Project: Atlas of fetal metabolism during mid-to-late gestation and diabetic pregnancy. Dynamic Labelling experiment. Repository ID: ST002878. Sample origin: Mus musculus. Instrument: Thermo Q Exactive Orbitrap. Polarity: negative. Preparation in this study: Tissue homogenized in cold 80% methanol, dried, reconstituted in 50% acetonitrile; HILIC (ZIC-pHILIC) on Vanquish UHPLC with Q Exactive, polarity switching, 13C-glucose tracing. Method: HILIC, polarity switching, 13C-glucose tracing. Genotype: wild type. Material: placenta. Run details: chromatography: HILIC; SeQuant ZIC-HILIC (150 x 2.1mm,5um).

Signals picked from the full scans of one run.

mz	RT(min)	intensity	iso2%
218.913	16.00	1.0e5	-
320.843	16.00	9.8e4	-
98.947	16.00	9.7e4	-
570.648	16.00	9.5e4	-
614.638	16.00	9.4e4	-
219.881	16.00	9.2e4	-
476.726	16.00	9.1e4	-
359.792	16.00	8.8e4	-
392.783	16.00	8.5e4	-
495.705	16.00	7.6e4	-
772.533	16.00	7.5e4	67
574.684	16.00	7.4e4	-
788.507	16.00	7.1e4	-
536.728	16.00	6.9e4	-
910.445	16.00	6.7e4	-
378.768	16.00	6.5e4	-
912.443	16.00	6.4e4	-
458.754	16.00	6.3e4	-
438.770	16.00	5.8e4	-
577.651	16.00	5.8e4	-
561.677	16.00	5.8e4	-
174.923	16.00	5.8e4	-
296.823	16.00	5.7e4	-
750.551	16.00	5.7e4	-
401.783	16.00	5.6e4	-
203.907	16.00	5.6e4	-
790.505	16.00	5.4e4	-
141.953	16.00	5.4e4	-
712.596	16.00	5.3e4	-
928.418	16.00	5.3e4	-
100.963	16.00	5.0e4	-
516.680	16.00	5.0e4	-
115.974	16.00	4.9e4	-
287.851	16.00	4.8e4	-
300.859	16.00	4.6e4	-
434.734	16.00	4.6e4	-
441.737	16.00	4.5e4	-
256.869	16.00	4.5e4	-
317.822	16.00	4.5e4	-
674.640	16.00	4.4e4	-
179.928	16.00	4.4e4	-
752.549	16.00	4.3e4	-
310.837	16.00	4.3e4	-
539.695	16.00	4.2e4	-
576.683	16.00	4.1e4	-
238.897	16.00	4.1e4	-
212.879	16.00	4.0e4	-
830.499	16.00	3.8e4	-
366.794	16.00	3.7e4	-
314.850	16.00	3.6e4	-
874.488	16.00	3.6e4	-
97.964	16.00	3.5e4	-
579.648	16.00	3.3e4	-
706.561	16.00	3.1e4	-
394.781	16.00	3.1e4	-
343.817	16.00	3.0e4	-
376.809	16.00	3.0e4	-
736.577	16.00	3.0e4	-
150.946	16.00	3.0e4	-
500.706	16.00	2.8e4	-
708.561	16.00	2.7e4	-
322.841	16.00	2.6e4	-
222.020	16.00	2.5e4	-
834.535	16.00	2.5e4	-
270.848	16.00	2.3e4	-
455.734	16.00	2.3e4	-
638.619	16.00	2.1e4	-
84.008	16.00	2.1e4	-
150.958	16.00	2.0e4	-
125.958	16.05	1.5e5	-
116.954	16.05	7.7e4	-
81.969	16.05	6.0e4	-
598.664	16.05	5.2e4	-
734.578	16.05	4.8e4	-
690.588	16.05	3.9e4	-
692.586	16.05	3.6e4	-
872.491	16.05	3.3e4	-
116.962	16.05	3.3e4	-
617.643	16.05	3.0e4	-
232.904	16.05	2.9e4	-
704.577	16.05	2.7e4	-
558.710	16.05	2.7e4	-
572.646	16.05	2.2e4	-
658.667	16.05	2.0e4	-
876.488	16.05	1.5e4	-
138.990	16.05	1.5e4	-
757.557	16.05	1.4e4	-
264.160	16.05	1.2e4	-
116.078	16.05	1.1e4	-
674.613	16.11	4.2e4	-
676.612	16.11	2.6e4	-
699.588	16.11	1.9e4	-
836.533	16.11	1.5e4	-
362.795	16.11	1.5e4	-
127.957	16.11	1.3e4	-
618.648	16.17	1.2e5	-
536.702	16.17	1.1e5	-
580.692	16.17	4.5e4	-
144.953	16.17	2.3e4	-
530.697	16.17	2.1e4	-
